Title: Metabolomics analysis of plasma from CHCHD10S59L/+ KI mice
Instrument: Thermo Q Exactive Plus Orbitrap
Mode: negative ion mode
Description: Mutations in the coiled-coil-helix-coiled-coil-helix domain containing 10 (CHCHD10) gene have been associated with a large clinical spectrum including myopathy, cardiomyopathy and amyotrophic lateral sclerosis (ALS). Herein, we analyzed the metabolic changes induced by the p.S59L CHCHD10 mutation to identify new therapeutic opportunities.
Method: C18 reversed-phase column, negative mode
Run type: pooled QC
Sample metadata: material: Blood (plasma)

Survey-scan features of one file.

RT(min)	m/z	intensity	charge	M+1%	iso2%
10.62	520.911	1.6e5	-	-	-
10.63	407.218	4.0e5	-	-	-
10.63	164.071	3.6e5	-	-	-
10.63	208.061	5.2e5	-	-	-
10.63	313.166	1.8e5	-	-	-
10.64	117.918	7.5e5	-	-	-
10.64	146.960	6.1e5	-	-	-
10.64	388.235	3.5e5	-	-	-
10.64	258.171	1.7e5	-	-	-
10.64	299.150	3.0e5	-	-	-
10.65	164.927	4.8e5	-	-	-
10.65	61.987	3.2e5	-	-	-
10.65	114.989	1.7e5	-	-	-
10.65	200.129	7.4e5	1	12	-
10.66	341.245	2.6e5	1	28	-
10.67	259.155	2.0e5	-	-	-
10.68	537.221	3.7e5	1	25	-
10.68	342.229	2.0e5	-	-	-
10.68	377.120	1.8e5	-	-	-
10.68	309.133	7.4e5	1	16	-
10.68	346.235	2.8e5	1	20	-
10.70	144.074	2.2e5	-	-	-
10.70	211.058	6.9e5	1	13	-
10.70	373.050	1.9e5	-	-	-
10.71	299.045	2.1e5	-	-	-
10.71	316.213	2.0e5	-	-	-
10.71	146.987	1.8e5	-	-	-
10.71	538.351	1.7e5	-	-	-
10.71	305.062	3.6e5	-	-	-
10.71	225.074	6.3e5	1	8	-
10.71	113.096	2.4e5	-	-	-
10.72	241.145	7.1e5	-	-	-
10.72	141.091	1.6e5	-	-	-
10.72	280.967	4.6e5	-	-	-
10.73	158.978	6.8e5	-	-	-
10.73	118.926	3.5e5	-	-	-
10.73	185.118	1.9e5	-	-	-
10.73	199.097	1.6e5	-	-	-
10.73	145.050	6.5e5	-	-	-
10.73	348.955	3.8e5	-	-	-
